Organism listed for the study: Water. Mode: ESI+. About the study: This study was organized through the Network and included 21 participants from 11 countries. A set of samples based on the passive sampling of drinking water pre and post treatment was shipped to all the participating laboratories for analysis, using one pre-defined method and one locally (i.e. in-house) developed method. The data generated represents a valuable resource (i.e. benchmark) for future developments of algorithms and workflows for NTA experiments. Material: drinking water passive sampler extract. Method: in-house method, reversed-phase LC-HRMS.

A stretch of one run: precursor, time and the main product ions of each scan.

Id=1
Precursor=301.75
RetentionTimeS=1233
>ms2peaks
1) 105.0689 [94%]
2) 107.0816 [72%]
3) 107.0845 [77%]
4) 119.0818 [85%]
5) 119.0849 [100%]
6) 131.0835 [82%]
7) 133.0988 [73%]
8) 143.0814 [82%]
9) 143.0848 [79%]
10) 145.0969 [83%]
11) 145.1003 [100%]
12) 155.0831 [70%]
13) 157.1020 [71%]
14) 159.0790 [69%]
15) 171.1160 [90%]
16) 173.0922 [74%]
17) 173.0977 [78%]
18) 183.1129 [72%]
END

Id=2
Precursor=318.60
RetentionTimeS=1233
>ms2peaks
1) 119.0833 [55%]
2) 121.1003 [47%]
3) 135.0772 [48%]
4) 145.1003 [53%]
5) 157.0967 [47%]
6) 157.1020 [52%]
7) 161.0933 [59%]
8) 185.0940 [45%]
9) 185.1284 [51%]
10) 187.1087 [49%]
11) 199.1133 [51%]
12) 237.0871 [84%]
13) 237.0935 [100%]
14) 255.0992 [50%]
15) 255.1037 [49%]
16) 313.1417 [98%]
17) 313.1467 [84%]
18) 313.1517 [65%]
END

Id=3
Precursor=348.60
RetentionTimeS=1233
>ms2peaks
1) 105.0689 [74%]
2) 107.0831 [74%]
3) 107.0860 [79%]
4) 119.0833 [91%]
5) 123.0781 [78%]
6) 131.0835 [76%]
7) 133.0972 [70%]
8) 133.1020 [74%]
9) 135.0788 [100%]
10) 145.0986 [79%]
11) 157.0984 [91%]
12) 157.1020 [89%]
13) 159.1126 [78%]
14) 161.0950 [80%]
15) 171.1178 [78%]
16) 173.0940 [81%]
17) 185.1322 [74%]
18) 187.1107 [76%]
END

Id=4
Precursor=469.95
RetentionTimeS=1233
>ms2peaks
1) 437.1796 [66%]
2) 437.2119 [69%]
3) 439.2073 [71%]
4) 441.1838 [65%]
5) 441.1926 [66%]
6) 443.1912 [65%]
7) 443.2001 [77%]
8) 443.2060 [79%]
9) 445.1736 [67%]
10) 445.1944 [73%]
11) 445.2240 [68%]
12) 447.1990 [99%]
13) 455.2119 [66%]
14) 457.2029 [80%]
15) 457.2209 [100%]
16) 459.2014 [64%]
17) 459.2344 [64%]
18) 461.2071 [67%]
END

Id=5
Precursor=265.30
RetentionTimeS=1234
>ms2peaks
1) 105.0660 [79%]
2) 105.0689 [88%]
3) 119.0818 [82%]
4) 129.0677 [63%]
5) 131.0835 [84%]
6) 133.0988 [56%]
7) 133.1020 [59%]
8) 143.0814 [85%]
9) 143.0864 [77%]
10) 145.1003 [100%]
11) 157.0984 [81%]
12) 157.1020 [64%]
13) 159.1126 [64%]
14) 159.1161 [64%]
15) 169.1000 [62%]
16) 171.0793 [62%]
17) 171.1142 [69%]
18) 185.0940 [67%]
END

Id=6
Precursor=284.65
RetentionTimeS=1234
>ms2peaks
1) 105.0689 [81%]
2) 107.0831 [54%]
3) 119.0833 [100%]
4) 120.0505 [55%]
5) 121.0632 [56%]
6) 131.0803 [62%]
7) 131.0851 [83%]
8) 133.0988 [67%]
9) 133.1020 [56%]
10) 135.0772 [56%]
11) 143.0831 [91%]
12) 145.1003 [77%]
13) 145.1037 [53%]
14) 157.0984 [88%]
15) 159.0772 [58%]
16) 159.1144 [71%]
17) 161.0933 [63%]
18) 171.1123 [58%]
END

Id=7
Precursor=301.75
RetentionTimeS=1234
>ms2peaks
1) 105.0660 [78%]
2) 105.0689 [91%]
3) 107.0831 [78%]
4) 119.0833 [88%]
5) 119.0864 [100%]
6) 133.1004 [77%]
7) 135.0772 [75%]
8) 143.0814 [72%]
9) 143.0864 [69%]
10) 145.0969 [98%]
11) 157.1002 [89%]
12) 159.0807 [69%]
13) 169.1000 [76%]
14) 171.1142 [96%]
15) 173.0940 [72%]
16) 173.0977 [77%]
17) 201.0912 [71%]
18) 299.1582 [68%]
END

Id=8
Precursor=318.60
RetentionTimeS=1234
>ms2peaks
1) 105.0675 [63%]
2) 107.0831 [73%]
3) 119.0833 [64%]
4) 133.0988 [62%]
5) 143.0814 [60%]
6) 145.0969 [62%]
7) 147.0788 [60%]
8) 157.0949 [81%]
9) 157.0984 [94%]
10) 159.1126 [58%]
11) 159.1161 [57%]
12) 161.0950 [72%]
13) 173.0922 [57%]
14) 237.0849 [70%]
15) 237.0892 [100%]
16) 313.1367 [77%]
17) 313.1442 [80%]
18) 315.1622 [64%]
END

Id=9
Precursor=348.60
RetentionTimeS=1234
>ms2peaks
1) 107.0831 [73%]
2) 109.0621 [85%]
3) 119.0818 [100%]
4) 119.0849 [85%]
5) 121.0647 [75%]
6) 123.0765 [76%]
7) 135.0805 [85%]
8) 143.0831 [100%]
9) 145.1003 [83%]
10) 157.0984 [89%]
11) 157.1020 [74%]
12) 159.1144 [84%]
13) 161.0950 [81%]
14) 173.1310 [74%]
15) 175.1076 [83%]
16) 185.0940 [79%]
17) 199.1113 [82%]
18) 229.1202 [89%]
END

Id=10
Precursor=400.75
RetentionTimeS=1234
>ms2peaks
1) 107.0860 [83%]
2) 119.0849 [73%]
3) 123.0781 [78%]
4) 133.0988 [77%]
5) 135.0772 [100%]
6) 135.0788 [100%]
7) 157.0984 [83%]
8) 173.0940 [85%]
9) 187.1087 [74%]
10) 199.1093 [79%]
11) 205.1227 [84%]
12) 205.1288 [93%]
13) 215.1057 [77%]
14) 255.1373 [74%]
15) 373.1558 [77%]
16) 374.2387 [78%]
17) 385.1672 [76%]
18) 387.1757 [90%]
END

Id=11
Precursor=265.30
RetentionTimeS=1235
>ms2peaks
1) 105.0675 [90%]
2) 119.0833 [100%]
3) 119.0864 [76%]
4) 129.0677 [48%]
5) 131.0835 [74%]
6) 133.1020 [59%]
7) 135.0804 [62%]
8) 143.0814 [62%]
9) 143.0847 [68%]
10) 145.1003 [80%]
11) 157.0984 [79%]
12) 157.1037 [51%]
13) 159.0807 [63%]
14) 159.1108 [58%]
15) 161.0932 [49%]
16) 169.1000 [66%]
17) 171.1123 [54%]
18) 171.1160 [60%]
END

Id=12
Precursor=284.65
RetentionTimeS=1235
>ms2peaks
1) 105.0675 [84%]
2) 107.0845 [68%]
3) 119.0849 [100%]
4) 120.0551 [62%]
5) 131.0803 [80%]
6) 131.0835 [91%]
7) 131.0883 [60%]
8) 133.0972 [68%]
9) 135.0788 [64%]
10) 143.0847 [71%]
11) 145.0986 [73%]
12) 145.1019 [73%]
13) 149.0930 [60%]
14) 157.0967 [65%]
15) 157.1020 [68%]
16) 159.1126 [62%]
17) 159.1161 [67%]
18) 173.0940 [59%]
END

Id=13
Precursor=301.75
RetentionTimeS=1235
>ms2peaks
1) 105.0689 [100%]
2) 107.0831 [73%]
3) 119.0803 [57%]
4) 119.0849 [73%]
5) 123.0781 [63%]
6) 131.0835 [52%]
7) 133.0988 [58%]
8) 135.0788 [51%]
9) 143.0831 [68%]
10) 145.0969 [69%]
11) 147.0788 [52%]
12) 157.1002 [74%]
13) 161.0950 [55%]
14) 169.1018 [51%]
15) 171.1123 [63%]
16) 185.0940 [55%]
17) 187.1107 [52%]
18) 199.1132 [58%]
END

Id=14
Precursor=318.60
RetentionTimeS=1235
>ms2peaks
1) 105.0689 [100%]
2) 107.0860 [73%]
3) 119.0818 [100%]
4) 121.1003 [89%]
5) 131.0867 [84%]
6) 135.0804 [86%]
7) 143.0831 [73%]
8) 145.0986 [72%]
9) 157.0984 [85%]
10) 157.1020 [86%]
11) 161.0950 [75%]
12) 169.0982 [71%]
13) 173.0940 [92%]
14) 195.1141 [82%]
15) 213.1274 [85%]
16) 237.0957 [71%]
17) 311.1648 [70%]
18) 313.1417 [74%]
END

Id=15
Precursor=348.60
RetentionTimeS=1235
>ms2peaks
1) 105.0675 [78%]
2) 107.0831 [83%]
3) 119.0833 [75%]
4) 123.0781 [83%]
5) 123.0812 [72%]
6) 131.0835 [81%]
7) 133.0988 [77%]
8) 135.0788 [100%]
9) 143.0831 [78%]
10) 145.0969 [74%]
11) 145.1003 [87%]
12) 157.0967 [78%]
13) 159.0789 [71%]
14) 159.1179 [73%]
15) 169.1018 [66%]
16) 171.1178 [66%]
17) 173.0940 [70%]
18) 185.1284 [72%]
END

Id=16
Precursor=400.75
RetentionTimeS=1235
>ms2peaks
1) 107.0831 [72%]
2) 119.0849 [69%]
3) 121.0972 [52%]
4) 123.0796 [54%]
5) 133.0988 [51%]
6) 135.0788 [67%]
7) 161.0932 [51%]
8) 173.0922 [53%]
9) 179.1114 [63%]
10) 179.1170 [56%]
11) 187.1087 [56%]
12) 189.0900 [53%]
13) 205.1307 [100%]
14) 373.1693 [58%]
15) 374.2386 [58%]
16) 385.1700 [69%]
17) 389.1893 [59%]
18) 391.1915 [58%]
END

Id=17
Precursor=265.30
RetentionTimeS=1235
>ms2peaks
1) 91.0520 [56%]
2) 105.0689 [90%]
3) 107.0845 [57%]
4) 119.0833 [100%]
5) 129.0677 [71%]
6) 131.0803 [76%]
7) 133.1004 [65%]
8) 143.0847 [95%]
9) 145.0986 [89%]
10) 157.0984 [90%]
11) 161.0915 [57%]
12) 169.0964 [67%]
13) 169.1000 [63%]
14) 171.1123 [54%]
15) 171.1160 [61%]
16) 173.0903 [58%]
17) 173.0940 [69%]
18) 185.0959 [57%]
END

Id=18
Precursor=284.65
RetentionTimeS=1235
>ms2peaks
1) 81.0695 [55%]
2) 93.0684 [62%]
3) 105.0675 [100%]
4) 107.0831 [64%]
5) 107.0860 [66%]
6) 119.0833 [98%]
7) 129.0693 [61%]
8) 131.0819 [89%]
9) 133.0955 [64%]
10) 133.1004 [58%]
11) 143.0797 [58%]
12) 145.0969 [82%]
13) 145.1003 [75%]
14) 157.0984 [97%]
15) 159.1144 [73%]
16) 175.1094 [61%]
17) 205.8774 [59%]
18) 205.8814 [79%]
END

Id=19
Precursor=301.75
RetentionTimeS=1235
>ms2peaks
1) 105.0689 [64%]
2) 107.0831 [54%]
3) 119.0833 [100%]
4) 119.0879 [51%]
5) 121.0972 [56%]
6) 123.0781 [54%]
7) 131.0835 [66%]
8) 133.0988 [51%]
9) 135.0788 [50%]
10) 145.0986 [54%]
11) 155.0814 [52%]
12) 157.0984 [73%]
13) 161.0968 [70%]
14) 169.1000 [52%]
15) 171.1141 [70%]
16) 183.1148 [50%]
17) 213.0926 [51%]
18) 225.1215 [59%]
END

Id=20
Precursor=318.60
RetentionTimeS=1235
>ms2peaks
1) 105.0675 [69%]
2) 107.0845 [67%]
3) 119.0803 [90%]
4) 119.0833 [100%]
5) 121.0632 [71%]
6) 131.0851 [70%]
7) 135.0821 [66%]
8) 143.0831 [69%]
9) 145.0986 [79%]
10) 145.1019 [75%]
11) 147.0822 [62%]
12) 157.0984 [80%]
13) 159.1126 [66%]
14) 159.1161 [79%]
15) 169.0982 [98%]
16) 171.1141 [64%]
17) 189.0881 [67%]
18) 223.1059 [71%]
END

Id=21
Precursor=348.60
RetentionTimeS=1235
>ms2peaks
1) 105.0660 [94%]
2) 107.0831 [100%]
3) 119.0833 [91%]
4) 121.0987 [76%]
5) 135.0804 [83%]
6) 145.0969 [82%]
7) 145.1003 [95%]
8) 157.0984 [93%]
9) 159.1126 [98%]
10) 161.0968 [75%]
11) 171.1160 [75%]
12) 173.0940 [73%]
13) 173.0977 [75%]
14) 175.1094 [76%]
15) 187.1087 [92%]
16) 209.1292 [76%]
17) 225.1236 [80%]
18) 227.1397 [78%]
END

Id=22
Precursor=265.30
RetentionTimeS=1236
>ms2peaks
1) 105.0675 [85%]
2) 105.0704 [69%]
3) 107.0831 [57%]
4) 119.0833 [94%]
5) 129.0677 [54%]
6) 131.0819 [86%]
7) 131.0867 [70%]
8) 143.0847 [81%]
9) 145.0969 [75%]
10) 145.1003 [100%]
11) 155.0831 [56%]
12) 155.0866 [47%]
13) 157.1002 [89%]
14) 159.0789 [58%]
15) 161.0950 [50%]
16) 171.1105 [48%]
17) 171.1178 [57%]
18) 173.0903 [61%]
END

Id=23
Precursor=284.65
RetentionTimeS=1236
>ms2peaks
1) 105.0689 [74%]
2) 107.0831 [64%]
3) 119.0833 [92%]
4) 119.0864 [61%]
5) 129.0693 [66%]
6) 131.0835 [98%]
7) 133.1004 [82%]
8) 135.0788 [79%]
9) 143.0831 [75%]
10) 143.9021 [62%]
11) 145.0986 [98%]
12) 157.0984 [89%]
13) 159.1126 [72%]
14) 171.1160 [64%]
15) 203.8820 [77%]
16) 203.8860 [61%]
17) 205.8774 [100%]
18) 205.8814 [96%]
END

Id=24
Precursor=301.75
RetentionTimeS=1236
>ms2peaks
1) 105.0689 [75%]
2) 107.0831 [83%]
3) 107.0860 [67%]
4) 119.0833 [95%]
5) 131.0835 [65%]
6) 143.0814 [60%]
7) 145.0969 [74%]
8) 155.0814 [59%]
9) 157.0984 [91%]
10) 157.1037 [100%]
11) 159.1143 [63%]
12) 161.0950 [58%]
13) 171.1160 [83%]
14) 173.0959 [63%]
15) 183.1148 [59%]
16) 185.0978 [59%]
17) 185.1283 [62%]
18) 197.1293 [69%]
END

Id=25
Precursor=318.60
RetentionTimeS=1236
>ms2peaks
1) 105.0675 [84%]
2) 107.0845 [86%]
3) 119.0833 [99%]
4) 133.1004 [100%]
5) 135.0788 [72%]
6) 145.1003 [80%]
7) 147.1145 [66%]
8) 157.0984 [90%]
9) 159.0789 [81%]
10) 161.0914 [71%]
11) 169.1000 [66%]
12) 171.1160 [94%]
13) 173.0903 [69%]
14) 173.0959 [83%]
15) 183.1167 [68%]
16) 187.1107 [80%]
17) 195.1140 [66%]
18) 315.1522 [69%]
END

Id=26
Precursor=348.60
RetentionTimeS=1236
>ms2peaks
1) 105.0675 [60%]
2) 105.0704 [67%]
3) 107.0831 [89%]
4) 109.0635 [73%]
5) 119.0818 [79%]
6) 121.0956 [57%]
7) 123.0780 [65%]
8) 133.0972 [64%]
9) 135.0772 [76%]
10) 145.0969 [80%]
11) 157.0984 [100%]
12) 159.1143 [57%]
13) 161.0932 [59%]
14) 161.0968 [63%]
15) 173.0959 [68%]
16) 185.0940 [59%]
17) 209.1272 [61%]
18) 225.1236 [65%]
END

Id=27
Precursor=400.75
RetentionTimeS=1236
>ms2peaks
1) 107.0860 [42%]
2) 123.0780 [56%]
3) 135.0772 [53%]
4) 135.0804 [41%]
5) 147.0771 [41%]
6) 149.0964 [40%]
7) 151.0726 [41%]
8) 161.0914 [42%]
9) 173.0922 [41%]
10) 173.0959 [41%]
11) 179.1170 [64%]
12) 205.1207 [42%]
13) 205.1307 [100%]
14) 241.1226 [42%]
15) 325.1774 [46%]
16) 374.2413 [51%]
17) 375.1762 [54%]
18) 377.1912 [40%]
END

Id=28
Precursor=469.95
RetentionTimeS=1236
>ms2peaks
1) 157.0984 [65%]
2) 439.1955 [70%]
3) 441.1837 [76%]
4) 441.2220 [74%]
5) 443.1853 [62%]
6) 443.1971 [68%]
7) 443.2030 [71%]
8) 443.2089 [72%]
9) 443.2325 [72%]
10) 445.1795 [70%]
11) 447.1931 [100%]
12) 447.2019 [67%]
13) 453.1892 [74%]
14) 455.1998 [67%]
15) 457.2119 [63%]
16) 457.2179 [81%]
17) 459.2073 [63%]
18) 459.2253 [70%]
END

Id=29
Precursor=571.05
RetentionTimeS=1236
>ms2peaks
1) 179.1132 [30%]
2) 179.1189 [32%]
3) 231.1434 [23%]
4) 485.3019 [38%]
5) 485.3112 [45%]
6) 485.3205 [25%]
7) 521.2795 [95%]
8) 521.2859 [100%]
9) 521.3083 [24%]
10) 522.2768 [26%]
11) 522.2832 [35%]
12) 522.2928 [39%]
13) 522.2993 [27%]
14) 523.2687 [21%]
15) 523.2783 [42%]
16) 523.2847 [38%]
17) 523.2944 [32%]
18) 543.2511 [27%]
END

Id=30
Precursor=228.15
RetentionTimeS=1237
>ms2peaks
1) 55.0531 [48%]
2) 91.0533 [90%]
3) 93.0684 [57%]
4) 93.0712 [42%]
5) 105.0689 [100%]
6) 107.0831 [57%]
7) 117.0681 [43%]
8) 119.0849 [94%]
9) 128.0600 [57%]
10) 129.0693 [72%]
11) 131.0835 [73%]
12) 133.0988 [59%]
13) 142.0756 [49%]
14) 143.0847 [70%]
15) 145.0986 [65%]
16) 157.1002 [56%]
17) 159.1143 [47%]
18) 171.1141 [43%]
END

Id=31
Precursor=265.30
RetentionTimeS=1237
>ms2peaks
1) 105.0689 [90%]
2) 107.0845 [61%]
3) 119.0818 [67%]
4) 119.0864 [68%]
5) 131.0819 [85%]
6) 131.0851 [100%]
7) 133.0988 [63%]
8) 143.0847 [83%]
9) 145.0986 [75%]
10) 145.1019 [63%]
11) 155.0831 [57%]
12) 157.0967 [77%]
13) 157.1002 [79%]
14) 157.1037 [73%]
15) 159.1126 [83%]
16) 171.1141 [64%]
17) 173.0959 [70%]
18) 213.1254 [60%]
END

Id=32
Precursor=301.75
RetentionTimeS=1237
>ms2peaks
1) 105.0675 [66%]
2) 119.0803 [79%]
3) 119.0833 [100%]
4) 121.1003 [61%]
5) 131.0835 [89%]
6) 133.1020 [63%]
7) 143.0847 [67%]
8) 145.1003 [85%]
9) 147.1162 [64%]
10) 157.0984 [94%]
11) 159.1143 [85%]
12) 169.0982 [65%]
13) 171.1141 [67%]
14) 173.0922 [75%]
15) 173.0977 [62%]
16) 175.1076 [76%]
17) 187.1107 [63%]
18) 219.9841 [77%]
END

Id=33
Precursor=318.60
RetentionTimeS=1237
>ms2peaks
1) 105.0689 [78%]
2) 107.0816 [82%]
3) 107.0845 [81%]
4) 109.0621 [81%]
5) 119.0833 [94%]
6) 123.0780 [77%]
7) 133.1004 [75%]
8) 143.0831 [73%]
9) 145.1003 [87%]
10) 157.0967 [100%]
11) 157.1002 [78%]
12) 159.1143 [71%]
13) 173.0940 [80%]
14) 183.1148 [71%]
15) 197.0938 [82%]
16) 197.1273 [71%]
17) 209.1272 [73%]
18) 313.1442 [75%]
END

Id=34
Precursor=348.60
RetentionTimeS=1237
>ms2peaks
1) 105.0675 [73%]
2) 107.0845 [90%]
3) 109.1002 [74%]
4) 119.0818 [82%]
5) 119.0849 [84%]
6) 121.0616 [68%]
7) 121.0972 [67%]
8) 123.0765 [70%]
9) 135.0788 [87%]
10) 145.1003 [100%]
11) 157.0984 [94%]
12) 159.0789 [64%]
13) 171.1123 [69%]
14) 171.1160 [70%]
15) 173.0922 [67%]
16) 173.0959 [70%]
17) 187.1107 [66%]
18) 211.1073 [67%]
END

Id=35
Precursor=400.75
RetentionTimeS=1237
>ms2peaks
1) 119.0818 [54%]
2) 121.0987 [51%]
3) 135.0772 [51%]
4) 145.0986 [53%]
5) 157.0967 [46%]
6) 161.0932 [47%]
7) 173.0959 [54%]
8) 179.1114 [59%]
9) 179.1151 [69%]
10) 187.1068 [48%]
11) 199.1093 [46%]
12) 204.1326 [49%]
13) 205.1307 [100%]
14) 374.2386 [55%]
15) 379.1896 [43%]
16) 387.1756 [49%]
17) 389.1726 [44%]
18) 393.1849 [43%]
END

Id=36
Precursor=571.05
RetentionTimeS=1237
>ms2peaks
1) 179.1189 [27%]
2) 205.1328 [17%]
3) 231.1562 [17%]
4) 485.3174 [40%]
5) 486.3076 [12%]
6) 515.1976 [10%]
7) 517.2103 [11%]
8) 521.2603 [16%]
9) 521.2891 [100%]
10) 522.2864 [42%]
11) 523.2815 [35%]
12) 524.2872 [14%]
13) 525.2423 [13%]
14) 529.2266 [12%]
15) 531.1953 [11%]
16) 541.2373 [11%]
17) 543.2675 [16%]
18) 545.2588 [11%]
END

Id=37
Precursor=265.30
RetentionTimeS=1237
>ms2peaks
1) 105.0675 [100%]
2) 107.0845 [54%]
3) 119.0849 [75%]
4) 129.0661 [59%]
5) 129.0693 [50%]
6) 131.0851 [62%]
7) 133.0988 [48%]
8) 135.0772 [50%]
9) 142.0756 [55%]
10) 143.0831 [97%]
11) 143.0864 [68%]
12) 145.1003 [65%]
13) 157.0985 [87%]
14) 159.1144 [47%]
15) 171.1142 [55%]
16) 171.1178 [53%]
17) 173.0959 [50%]
18) 183.1129 [56%]
END

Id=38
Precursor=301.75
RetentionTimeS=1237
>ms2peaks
1) 105.0675 [66%]
2) 107.0845 [62%]
3) 119.0834 [79%]
4) 121.0987 [65%]
5) 133.0972 [59%]
6) 135.0772 [70%]
7) 143.0831 [67%]
8) 145.0969 [67%]
9) 145.1003 [67%]
10) 147.0805 [71%]
11) 147.1145 [58%]
12) 157.1002 [97%]
13) 159.1126 [100%]
14) 171.1142 [58%]
15) 173.0940 [68%]
16) 183.1148 [57%]
17) 185.1284 [63%]
18) 187.1088 [58%]
END

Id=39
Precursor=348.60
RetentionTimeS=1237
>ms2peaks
1) 105.0689 [75%]
2) 107.0831 [90%]
3) 119.0849 [87%]
4) 133.1004 [98%]
5) 135.0805 [87%]
6) 143.0831 [72%]
7) 145.1003 [96%]
8) 149.0930 [75%]
9) 157.0985 [88%]
10) 161.0950 [90%]
11) 169.1000 [78%]
12) 171.1160 [100%]
13) 173.0940 [82%]
14) 175.1113 [75%]
15) 195.1121 [72%]
16) 199.1073 [74%]
17) 211.1073 [72%]
18) 241.1205 [76%]
END

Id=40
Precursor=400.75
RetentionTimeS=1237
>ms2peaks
1) 119.0818 [38%]
2) 119.0864 [35%]
3) 121.0987 [33%]
4) 135.0756 [42%]
5) 161.0933 [33%]
6) 173.0922 [36%]
7) 179.1151 [70%]
8) 187.1126 [49%]
9) 204.1387 [44%]
10) 205.1328 [100%]
11) 215.1057 [34%]
12) 373.1586 [35%]
13) 374.2333 [39%]
14) 374.2387 [44%]
15) 374.2469 [41%]
16) 387.1729 [37%]
17) 387.1812 [34%]
18) 391.1805 [36%]
END

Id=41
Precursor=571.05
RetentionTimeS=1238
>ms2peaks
1) 179.1151 [34%]
2) 231.1520 [23%]
3) 485.2989 [28%]
4) 485.3113 [54%]
5) 486.3108 [17%]
6) 521.2859 [100%]
7) 521.2924 [99%]
8) 522.2833 [35%]
9) 522.2897 [34%]
10) 523.2720 [29%]
11) 523.2816 [33%]
12) 523.2880 [36%]
13) 523.2944 [25%]
14) 523.3008 [18%]
15) 524.2937 [18%]
16) 543.2479 [17%]
17) 543.2675 [18%]
18) 543.2741 [17%]
END

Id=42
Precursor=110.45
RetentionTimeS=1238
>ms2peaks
1) 51.0214 [12%]
2) 55.0531 [11%]
3) 55.9326 [82%]
4) 56.9398 [15%]
5) 56.9430 [15%]
6) 57.9346 [38%]
7) 58.0640 [100%]
8) 59.0718 [42%]
9) 59.9294 [15%]
10) 62.9287 [16%]
11) 65.0364 [13%]
12) 71.9294 [9%]
13) 72.9355 [42%]
14) 77.0369 [22%]
15) 77.0418 [10%]
16) 79.0522 [15%]
17) 81.9365 [99%]
18) 91.0534 [20%]
END

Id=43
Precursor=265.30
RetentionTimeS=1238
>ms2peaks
1) 105.0689 [83%]
2) 107.0831 [59%]
3) 119.0849 [86%]
4) 129.0677 [78%]
5) 131.0819 [86%]
6) 131.0851 [86%]
7) 133.0956 [65%]
8) 142.0756 [64%]
9) 143.0848 [73%]
10) 145.0986 [84%]
11) 155.0849 [60%]
12) 157.0967 [88%]
13) 157.1002 [100%]
14) 159.1144 [59%]
15) 161.0950 [59%]
16) 169.0982 [63%]
17) 171.1142 [66%]
18) 173.0959 [57%]
END

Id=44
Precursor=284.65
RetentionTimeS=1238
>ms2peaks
1) 81.0683 [35%]
2) 105.0675 [36%]
3) 107.0831 [43%]
4) 119.0834 [53%]
5) 119.0879 [34%]
6) 121.1003 [36%]
7) 143.0831 [41%]
8) 143.9021 [53%]
9) 145.1003 [45%]
10) 157.0985 [40%]
11) 157.1020 [36%]
12) 159.1144 [34%]
13) 171.1142 [47%]
14) 175.1113 [35%]
15) 183.1167 [34%]
16) 203.8840 [44%]
17) 203.8880 [35%]
18) 205.8815 [100%]
END

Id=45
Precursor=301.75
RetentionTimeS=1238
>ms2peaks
1) 105.0675 [84%]
2) 105.0704 [74%]
3) 107.0831 [75%]
4) 119.0818 [93%]
5) 119.0849 [96%]
6) 131.0851 [76%]
7) 133.0988 [100%]
8) 135.0805 [87%]
9) 143.0848 [78%]
10) 145.0986 [79%]
11) 157.0967 [89%]
12) 157.1020 [79%]
13) 159.1126 [78%]
14) 161.0915 [74%]
15) 175.0704 [76%]
16) 183.1148 [86%]
17) 201.1251 [76%]
18) 211.1093 [81%]
END

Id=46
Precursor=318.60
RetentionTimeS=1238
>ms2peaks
1) 105.0675 [87%]
2) 107.0845 [65%]
3) 119.0834 [100%]
4) 131.0819 [64%]
5) 145.1003 [75%]
6) 149.0964 [62%]
7) 157.1002 [69%]
8) 159.1144 [70%]
9) 171.1142 [83%]
10) 173.0940 [79%]
11) 183.1148 [66%]
12) 185.1322 [70%]
13) 187.1088 [71%]
14) 197.1293 [71%]
15) 199.1073 [62%]
16) 209.0968 [61%]
17) 213.1233 [69%]
18) 225.1215 [85%]
END

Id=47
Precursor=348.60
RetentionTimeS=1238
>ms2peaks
1) 107.0845 [85%]
2) 119.0818 [81%]
3) 119.0864 [82%]
4) 121.1003 [79%]
5) 131.0835 [89%]
6) 133.0988 [93%]
7) 135.0788 [82%]
8) 143.0848 [78%]
9) 145.0986 [100%]
10) 149.0947 [82%]
11) 157.1002 [87%]
12) 159.1126 [77%]
13) 159.1161 [87%]
14) 161.0968 [85%]
15) 171.1142 [90%]
16) 173.0977 [77%]
17) 183.1167 [79%]
18) 199.1073 [77%]
END

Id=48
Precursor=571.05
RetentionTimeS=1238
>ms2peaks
1) 179.1151 [21%]
2) 205.1288 [11%]
3) 231.1477 [14%]
4) 485.3082 [38%]
5) 486.3200 [11%]
6) 513.2017 [9%]
7) 515.2264 [13%]
8) 521.1994 [9%]
9) 521.2859 [100%]
10) 522.2929 [22%]
11) 523.2784 [25%]
12) 524.2969 [11%]
13) 527.2391 [9%]
14) 529.2009 [9%]
15) 531.2375 [9%]
16) 539.2241 [9%]
17) 543.2643 [16%]
18) 547.1980 [9%]
END

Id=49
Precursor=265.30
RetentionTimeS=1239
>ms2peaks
1) 105.0689 [70%]
2) 107.0845 [56%]
3) 119.0833 [100%]
4) 129.0676 [73%]
5) 131.0835 [95%]
6) 133.1004 [65%]
7) 142.0755 [54%]
8) 143.0830 [89%]
9) 145.0968 [64%]
10) 145.1002 [65%]
11) 157.0984 [91%]
12) 159.1125 [56%]
13) 159.1179 [61%]
14) 161.0968 [50%]
15) 169.0981 [62%]
16) 171.1141 [71%]
17) 173.0903 [54%]
18) 173.0940 [57%]
END

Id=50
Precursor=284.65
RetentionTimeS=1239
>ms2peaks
1) 105.0675 [73%]
2) 105.0703 [46%]
3) 107.0830 [52%]
4) 119.0833 [67%]
5) 133.1004 [49%]
6) 143.0830 [58%]
7) 143.9020 [69%]
8) 145.1002 [52%]
9) 157.0949 [59%]
10) 157.0984 [49%]
11) 171.1123 [52%]
12) 173.1291 [45%]
13) 203.8819 [67%]
14) 203.8859 [59%]
15) 205.8794 [100%]
16) 205.8834 [85%]
17) 207.8784 [52%]
18) 213.1233 [45%]
END

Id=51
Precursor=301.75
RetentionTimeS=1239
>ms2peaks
1) 105.0660 [62%]
2) 105.0689 [99%]
3) 107.0845 [66%]
4) 119.0802 [62%]
5) 119.0833 [86%]
6) 121.0987 [67%]
7) 131.0819 [85%]
8) 133.0987 [62%]
9) 143.0864 [85%]
10) 157.0984 [100%]
11) 159.1179 [81%]
12) 161.0914 [82%]
13) 169.1018 [63%]
14) 171.1141 [73%]
15) 173.0921 [69%]
16) 195.1120 [61%]
17) 197.1292 [63%]
18) 199.1092 [89%]
END

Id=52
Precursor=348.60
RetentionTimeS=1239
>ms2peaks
1) 119.0848 [92%]
2) 123.0780 [84%]
3) 133.0987 [100%]
4) 135.0771 [72%]
5) 143.0830 [71%]
6) 145.0985 [85%]
7) 147.1162 [74%]
8) 155.0831 [73%]
9) 157.1002 [89%]
10) 159.0789 [71%]
11) 159.1143 [74%]
12) 171.1123 [71%]
13) 173.0958 [85%]
14) 183.1167 [74%]
15) 185.0958 [81%]
16) 187.1106 [88%]
17) 203.1069 [79%]
18) 229.1180 [71%]
END

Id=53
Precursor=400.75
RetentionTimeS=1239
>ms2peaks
1) 109.0635 [45%]
2) 119.0833 [43%]
3) 133.1004 [48%]
4) 135.0771 [44%]
5) 135.0820 [48%]
6) 145.1002 [45%]
7) 149.0947 [45%]
8) 152.1062 [42%]
9) 173.0940 [51%]
10) 179.1094 [51%]
11) 179.1151 [80%]
12) 204.1366 [81%]
13) 204.1406 [47%]
14) 205.1227 [45%]
15) 205.1347 [100%]
16) 373.1557 [45%]
17) 374.2386 [90%]
18) 374.2467 [61%]
END

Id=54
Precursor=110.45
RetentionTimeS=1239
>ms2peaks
1) 51.0224 [13%]
2) 55.0541 [11%]
3) 55.9336 [100%]
4) 56.9408 [17%]
5) 57.9335 [43%]
6) 58.0640 [95%]
7) 59.0717 [34%]
8) 59.9283 [18%]
9) 62.9276 [19%]
10) 65.0375 [14%]
11) 72.9366 [45%]
12) 77.0381 [28%]
13) 79.0509 [10%]
14) 79.0534 [12%]
15) 80.0476 [9%]
16) 81.9364 [77%]
17) 91.0533 [19%]
18) 105.0675 [10%]
END

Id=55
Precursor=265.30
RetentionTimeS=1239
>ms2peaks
1) 105.0675 [87%]
2) 107.0816 [54%]
3) 107.0845 [61%]
4) 119.0833 [91%]
5) 129.0660 [58%]
6) 129.0692 [73%]
7) 131.0835 [65%]
8) 133.0971 [53%]
9) 143.0830 [90%]
10) 143.0864 [62%]
11) 145.0968 [80%]
12) 155.0796 [65%]
13) 157.0984 [100%]
14) 159.1143 [66%]
15) 161.0950 [65%]
16) 169.1000 [61%]
17) 171.1123 [60%]
18) 183.1167 [55%]
END

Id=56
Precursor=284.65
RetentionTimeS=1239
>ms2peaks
1) 105.0660 [62%]
2) 105.0689 [70%]
3) 107.0830 [56%]
4) 119.0833 [94%]
5) 131.0819 [67%]
6) 133.1004 [76%]
7) 141.9032 [60%]
8) 143.0847 [73%]
9) 143.9003 [56%]
10) 145.1002 [62%]
11) 157.0984 [68%]
12) 159.0771 [65%]
13) 159.1161 [61%]
14) 183.1148 [58%]
15) 203.8779 [58%]
16) 203.8819 [73%]
17) 205.8773 [93%]
18) 205.8814 [100%]
END

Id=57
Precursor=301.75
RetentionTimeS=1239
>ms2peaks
1) 105.0660 [89%]
2) 105.0689 [69%]
3) 107.0830 [77%]
4) 119.0833 [89%]
5) 121.1002 [62%]
6) 133.0987 [100%]
7) 143.0830 [61%]
8) 143.0864 [67%]
9) 147.0770 [70%]
10) 157.0966 [59%]
11) 157.1002 [81%]
12) 159.0789 [59%]
13) 159.1143 [79%]
14) 171.1141 [79%]
15) 171.1178 [66%]
16) 173.0940 [81%]
17) 199.1072 [83%]
18) 243.1367 [60%]
END

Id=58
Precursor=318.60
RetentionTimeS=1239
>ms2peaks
1) 93.0684 [63%]
2) 105.0689 [73%]
3) 107.0830 [77%]
4) 119.0833 [100%]
5) 131.0835 [72%]
6) 133.0971 [58%]
7) 133.1004 [61%]
8) 135.0788 [66%]
9) 143.0830 [61%]
10) 145.1002 [93%]
11) 147.0787 [67%]
12) 157.0984 [79%]
13) 161.0914 [66%]
14) 171.1159 [73%]
15) 173.0940 [78%]
16) 187.1087 [74%]
17) 211.1072 [70%]
18) 229.1180 [61%]
END

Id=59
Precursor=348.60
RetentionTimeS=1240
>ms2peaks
1) 105.0689 [72%]
2) 107.0830 [66%]
3) 119.0818 [76%]
4) 119.0848 [100%]
5) 123.0780 [72%]
6) 133.0987 [78%]
7) 135.0788 [89%]
8) 143.0830 [71%]
9) 145.0968 [77%]
10) 161.0968 [85%]
11) 171.1141 [78%]
12) 173.0903 [66%]
13) 173.0958 [71%]
14) 187.1087 [78%]
15) 211.1113 [66%]
16) 213.1253 [73%]
17) 215.1056 [70%]
18) 345.1636 [65%]
END

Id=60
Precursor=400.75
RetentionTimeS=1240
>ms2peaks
1) 133.1004 [40%]
2) 135.0788 [46%]
3) 149.0929 [40%]
4) 152.1027 [41%]
5) 152.1079 [40%]
6) 173.0940 [42%]
7) 179.1132 [72%]
8) 179.1170 [67%]
9) 204.1366 [54%]
10) 205.1287 [76%]
11) 205.1327 [100%]
12) 373.1557 [50%]
13) 374.2331 [46%]
14) 374.2413 [66%]
15) 374.2467 [53%]
16) 374.2521 [44%]
17) 383.1914 [39%]
18) 387.1645 [40%]
END
